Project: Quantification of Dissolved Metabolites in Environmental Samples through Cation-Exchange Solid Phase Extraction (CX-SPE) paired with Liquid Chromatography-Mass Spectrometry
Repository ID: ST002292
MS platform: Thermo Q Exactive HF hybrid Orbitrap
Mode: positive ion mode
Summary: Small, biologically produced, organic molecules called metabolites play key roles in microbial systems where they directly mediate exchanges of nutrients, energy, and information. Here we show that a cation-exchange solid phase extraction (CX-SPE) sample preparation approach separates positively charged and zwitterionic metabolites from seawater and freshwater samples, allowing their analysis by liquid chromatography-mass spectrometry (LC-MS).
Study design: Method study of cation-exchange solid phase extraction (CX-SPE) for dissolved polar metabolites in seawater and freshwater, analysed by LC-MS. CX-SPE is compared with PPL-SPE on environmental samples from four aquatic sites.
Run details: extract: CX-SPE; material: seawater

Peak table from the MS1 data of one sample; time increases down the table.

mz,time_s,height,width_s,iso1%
493.327,388,2.0e4,8,-
430.020,388,1.9e4,9,-
422.203,388,1.6e4,10,-
180.109,388,1.3e4,9,-
188.128,388,2.9e4,39,-
195.113,388,2.5e4,168,-
255.207,388,1.7e4,22,-
163.087,388,1.7e4,9,-
211.108,388,1.5e4,9,-
164.107,388,1.4e4,9,-
178.986,389,2.0e4,17,-
232.062,389,1.8e4,16,-
140.071,390,1.6e4,22,-
297.049,392,2.2e4,8,-
252.138,392,1.9e4,7,-
324.077,392,1.8e4,20,-
161.096,392,1.6e4,8,-
256.264,392,1.5e4,8,-
136.022,393,6.3e4,50,-
136.051,393,2.1e4,17,-
540.535,393,1.9e4,6,-
172.097,393,1.8e4,9,-
110.080,393,1.8e4,7,-
216.066,393,1.6e4,12,-
289.176,393,1.4e4,7,-
84.045,394,2.1e4,52,-
105.034,394,1.8e4,11,-
102.055,394,1.8e4,16,-
453.190,394,1.5e4,20,-
669.158,395,2.7e4,12,-
304.176,395,1.5e4,8,-
283.165,395,1.5e4,9,-
82.049,395,1.4e4,9,-
257.152,396,8.2e4,11,-
315.301,396,3.5e4,71,-
67.030,396,2.1e4,21,-
371.229,396,1.6e4,15,-
120.056,396,1.6e4,6,-
336.148,397,5.6e4,177,-
198.113,397,2.3e4,12,-
94.053,397,2.0e4,21,-
208.181,397,1.6e4,5,-
668.157,398,8.6e4,13,-
287.007,398,8.4e4,13,-
382.201,398,3.4e4,21,-
315.158,398,2.6e4,18,-
371.327,398,1.7e4,22,-
140.107,400,1.9e4,10,-
370.233,400,1.6e4,7,-
150.103,401,8.8e4,5,-
189.114,401,6.5e4,5,-
108.056,401,5.3e4,5,-
207.124,401,4.8e4,5,-
137.071,401,3.0e4,52,-
122.060,401,2.6e4,59,-
245.114,401,2.5e4,17,-
156.102,401,2.4e4,54,-
244.118,401,2.1e4,20,-
345.181,401,2.0e4,23,-
590.064,401,1.8e4,7,-
181.109,402,8.9e4,5,-
164.093,402,8.8e4,3,-
139.098,402,8.5e4,5,-
113.108,402,8.3e4,4,-
148.087,402,8.1e4,6,-
175.098,402,7.9e4,6,-
138.103,402,7.8e4,5,-
89.072,402,7.8e4,4,-
142.098,402,7.6e4,4,-
99.092,402,7.5e4,5,-
152.082,402,7.3e4,18,-
114.067,402,7.2e4,4,-
145.097,402,7.1e4,4,-
117.066,402,7.1e4,4,-
178.109,402,7.0e4,5,-
167.093,402,6.8e4,6,-
138.066,402,6.7e4,4,-
131.082,402,6.7e4,4,-
103.087,402,6.7e4,5,-
158.093,402,6.0e4,8,-
232.120,402,5.8e4,5,-
177.114,402,5.6e4,6,-
153.077,402,4.9e4,5,-
100.087,402,4.6e4,4,-
134.071,402,4.4e4,5,-
100.051,402,4.3e4,4,-
204.125,402,4.3e4,6,-
184.108,402,4.2e4,5,-
195.088,402,4.0e4,7,-
216.124,402,3.6e4,8,-
243.134,402,3.6e4,4,-
180.113,402,3.3e4,7,-
170.129,402,3.3e4,19,-
85.040,402,3.3e4,6,-
117.103,402,3.1e4,19,-
233.113,402,3.1e4,11,-
164.082,402,3.0e4,11,-
155.082,402,2.9e4,33,-
141.066,402,2.7e4,31,-
217.107,402,2.5e4,55,-
121.076,402,2.3e4,6,-
227.236,402,2.2e4,6,-
410.374,402,2.2e4,9,-
132.066,402,2.2e4,15,-
100.040,402,1.9e4,6,-
90.056,402,1.7e4,27,-
556.661,403,3.8e4,18,64
110.080,403,2.1e4,27,-
314.180,403,1.7e4,14,-
286.176,403,1.5e4,9,-
294.134,403,2.0e4,18,-
234.186,403,1.5e4,9,-
182.118,403,1.5e4,7,-
354.337,404,5.8e4,9,-
126.078,404,3.8e4,21,-
210.074,405,2.5e4,21,-
154.086,406,2.3e4,49,-
158.081,409,2.8e4,314,-
171.084,409,2.1e4,29,-
91.042,409,2.1e4,45,-
178.086,409,2.0e4,21,-
245.113,409,2.0e4,20,-
140.107,409,1.8e4,6,-
101.108,409,1.8e4,6,-
195.099,409,1.7e4,12,-
113.046,409,1.6e4,6,-
147.092,409,1.5e4,8,-
105.034,409,1.4e4,8,-
141.102,410,1.7e4,17,-
663.454,410,1.6e4,5,-
182.081,410,1.5e4,7,-
422.184,411,8.6e4,82,-
212.901,411,2.8e4,31,-
416.374,411,2.1e4,10,-
150.091,411,2.1e4,21,-
312.040,411,2.0e4,8,-
141.034,411,1.9e4,9,-
452.321,411,1.9e4,20,-
339.264,411,1.8e4,12,-
159.028,412,4.5e4,13,-
335.158,412,2.2e4,8,-
366.211,412,2.0e4,11,-
484.058,412,1.8e4,9,-
297.192,412,1.6e4,11,-
319.055,412,1.6e4,26,-
208.097,413,1.7e4,15,-
162.113,414,3.9e4,19,-
183.077,415,2.7e4,23,-
136.076,415,2.5e4,13,-
84.081,415,2.5e4,69,-
67.030,415,1.9e4,17,-
135.044,415,1.7e4,14,-
226.053,416,2.6e4,65,-
120.056,416,2.1e4,18,-
82.053,416,2.0e4,31,-
140.959,416,1.8e4,8,-
152.107,416,1.6e4,12,-
257.152,417,6.2e4,8,-
154.050,417,2.3e4,48,-
371.229,417,2.2e4,23,-
235.913,417,2.0e4,10,-
151.033,417,1.7e4,15,-
399.972,417,1.7e4,8,-
430.020,417,1.5e4,5,-
168.066,417,1.4e4,9,-
124.040,418,2.3e4,66,-
181.033,418,2.1e4,29,-
224.092,418,2.1e4,29,-
477.226,418,1.8e4,5,-
466.991,418,1.7e4,12,-
108.056,418,1.7e4,9,-
132.066,418,1.6e4,8,-
100.040,419,2.0e4,10,-
551.710,419,1.8e4,9,-
406.057,419,1.8e4,13,-
288.144,419,1.6e4,12,-
240.123,419,1.6e4,10,-
100.087,420,2.0e4,26,-
117.103,420,1.8e4,12,-
354.051,420,1.7e4,8,-
161.092,420,1.3e4,8,-
123.081,421,2.3e4,23,-
680.481,421,2.2e4,39,-
237.076,421,1.9e4,15,-
294.134,421,1.9e4,17,-
219.047,421,1.5e4,9,-
505.221,422,6.2e4,66,-
140.071,422,2.5e4,19,-
108.081,422,2.3e4,17,-
61.068,422,2.1e4,16,-
659.288,422,2.0e4,13,-
244.118,422,1.9e4,16,-
222.149,422,1.8e4,11,-
212.164,422,1.5e4,14,-
214.180,422,1.4e4,12,-
247.166,422,1.4e4,4,-
352.047,423,2.1e4,25,-
158.096,423,1.8e4,13,-
142.080,424,4.4e4,6,-
153.066,424,3.2e4,39,-
196.080,424,2.7e4,19,-
131.163,424,2.6e4,70,-
170.027,424,2.3e4,17,-
163.087,424,1.7e4,10,-
144.102,425,6.1e4,27,-
113.084,425,2.2e4,42,-
318.300,425,1.9e4,24,-
134.097,425,1.6e4,17,-
506.206,426,3.4e4,122,-
148.097,426,3.2e4,42,-
68.050,426,2.5e4,64,-
135.044,426,2.1e4,19,-
551.210,426,2.1e4,20,-
561.082,426,2.0e4,9,-
208.170,426,1.9e4,20,-
138.969,426,1.7e4,8,-
521.217,427,1.9e4,15,-
217.089,427,1.8e4,15,-
88.022,427,1.8e4,38,-
104.107,427,1.7e4,8,-
158.118,428,2.6e4,80,-
149.014,428,1.9e4,7,-
90.055,428,1.9e4,8,-
150.091,428,1.8e4,8,-
146.118,428,1.6e4,8,-
266.173,428,1.5e4,7,-
164.092,429,2.3e4,7,-
154.086,429,2.1e4,15,-
108.081,429,1.7e4,6,-
180.109,430,2.0e4,10,-
84.045,430,1.6e4,7,-
101.108,430,1.4e4,10,-
151.050,431,1.9e4,12,-
105.034,431,1.8e4,9,-
162.113,431,1.7e4,7,-
174.112,431,1.6e4,6,-
198.185,432,2.3e4,15,-
179.118,432,2.0e4,36,-
167.005,433,6.0e4,18,-
126.078,433,3.5e4,28,-
226.211,433,3.2e4,64,-
211.108,433,2.0e4,8,-
474.144,434,7.0e4,32,-
429.278,434,1.9e4,10,-
245.150,434,1.8e4,28,-
452.322,434,1.6e4,8,-
249.124,434,4.2e4,102,-
96.081,434,3.0e4,62,-
338.160,434,2.2e4,8,-
275.104,434,2.1e4,18,-
384.109,435,2.7e4,14,-
137.107,435,2.5e4,8,-
394.234,435,2.5e4,60,-
224.092,435,1.9e4,11,-
540.535,435,1.9e4,10,-
67.030,435,1.8e4,9,-
302.139,435,1.8e4,13,-
149.060,435,1.8e4,8,-
166.050,435,1.6e4,8,-
86.097,436,5.8e4,22,-
111.044,436,3.2e4,25,-
298.176,436,2.5e4,92,-
196.097,436,2.2e4,4,-
134.102,436,2.1e4,9,-
590.063,437,3.1e4,38,-
227.234,437,2.7e4,34,-
358.162,437,2.2e4,16,-
233.915,437,1.9e4,10,-
113.035,439,2.7e4,7,-
340.620,439,2.7e4,8,-
108.056,439,1.9e4,9,-
319.055,439,1.9e4,5,-
561.083,439,1.6e4,10,-
164.071,440,4.7e4,17,-
144.928,440,2.8e4,57,-
96.058,440,2.7e4,201,-
103.051,440,2.7e4,14,-
164.057,440,2.7e4,18,-
156.102,440,2.0e4,23,-
475.297,440,1.9e4,12,-
187.144,440,1.8e4,15,-
421.200,441,8.9e4,192,-
136.022,441,6.4e4,47,-
119.053,441,3.8e4,10,-
120.081,441,2.1e4,7,-
407.050,441,1.9e4,6,-
350.118,442,5.8e4,12,-
146.081,442,4.2e4,29,-
244.118,442,2.6e4,13,-
167.082,442,2.2e4,43,-
117.103,442,2.2e4,12,-
153.077,442,2.1e4,19,-
416.373,442,1.7e4,9,-
120.056,442,1.5e4,9,-
128.071,443,5.6e4,29,-
116.052,443,5.6e4,10,-
233.089,443,3.4e4,6,-
207.124,443,1.8e4,13,-
396.169,444,4.1e4,80,-
328.136,444,3.3e4,11,-
188.128,444,2.3e4,21,-
140.071,444,2.1e4,21,-
160.108,444,2.0e4,6,-
135.055,444,1.9e4,10,-
212.323,444,1.8e4,5,-
85.040,444,1.7e4,13,-
193.095,445,9.1e4,124,-
136.022,445,6.3e4,30,-
140.034,445,5.8e4,15,-
474.646,445,3.6e4,37,-
371.092,445,2.9e4,101,-
154.086,445,2.8e4,8,-
142.123,445,2.7e4,92,-
564.259,445,2.6e4,21,-
335.159,445,1.9e4,24,-
304.175,445,1.9e4,8,-
235.108,445,1.8e4,25,-
209.128,445,1.7e4,9,-
109.040,446,5.3e4,23,-
314.017,446,2.8e4,13,-
448.164,446,2.5e4,23,-
68.050,446,2.2e4,23,-
208.097,446,1.9e4,21,-
579.277,447,3.2e4,92,-
580.687,447,3.0e4,31,-
422.203,447,3.0e4,48,-
131.082,447,2.9e4,38,-
237.076,447,2.8e4,13,-
182.081,447,2.5e4,35,-
312.041,447,2.4e4,8,-
84.045,447,2.2e4,17,-
137.107,447,2.1e4,9,-
175.098,447,1.9e4,21,-
82.945,447,1.9e4,22,-
89.060,447,1.8e4,12,-
141.102,448,2.0e4,8,-
127.062,448,2.0e4,12,-
152.071,448,9.4e4,24,-
257.152,448,6.4e4,21,-
154.072,448,4.2e4,25,-
368.600,448,4.1e4,12,-
245.096,448,2.6e4,79,-
174.113,448,2.5e4,16,-
140.959,448,2.0e4,8,-
164.107,448,1.9e4,47,-
238.061,448,1.5e4,5,-
579.688,449,4.6e4,47,-
251.223,449,3.6e4,40,-
104.968,449,3.5e4,9,-
245.079,449,3.1e4,70,-
224.099,449,2.1e4,8,-
477.226,449,1.9e4,11,-
250.941,449,1.8e4,7,-
100.040,449,1.5e4,8,-
127.050,450,8.9e4,21,-
211.293,450,3.7e4,141,-
226.053,450,3.4e4,9,-
369.102,450,3.2e4,29,-
391.190,450,3.2e4,85,-
352.047,450,2.3e4,14,-
154.050,450,2.2e4,7,-
403.234,450,2.0e4,15,-
126.086,451,2.2e4,10,-
340.619,452,2.8e4,12,-
171.084,452,2.4e4,14,-
117.103,452,2.0e4,12,-
180.885,452,1.8e4,4,-
212.901,453,3.3e4,67,-
216.066,453,3.1e4,102,-
181.140,453,3.0e4,7,-
108.927,453,2.0e4,4,-
150.091,453,2.0e4,26,-
141.963,453,1.8e4,6,-
136.994,454,5.2e4,15,-
657.255,454,3.6e4,74,-
299.160,454,3.4e4,176,-
67.030,454,3.1e4,9,-
98.061,454,2.1e4,7,-
90.055,454,2.0e4,5,-
615.262,455,7.3e4,112,36
641.145,455,6.5e4,9,-
524.216,455,4.4e4,64,-
163.001,455,3.9e4,17,-
437.612,455,3.3e4,14,-
224.092,455,3.2e4,14,-
209.154,455,3.1e4,48,-
202.993,455,3.1e4,19,-
280.121,455,3.0e4,27,-
466.991,455,2.8e4,43,-
572.135,455,2.7e4,6,-
134.071,455,2.1e4,8,-
109.102,455,2.0e4,15,-
62.471,455,1.5e4,6,-
291.112,456,8.7e4,10,-
430.058,456,7.1e4,10,-
504.124,456,4.3e4,39,-
449.337,456,4.1e4,13,-
90.917,456,3.6e4,17,-
410.184,456,3.5e4,12,-
275.104,456,2.6e4,22,-
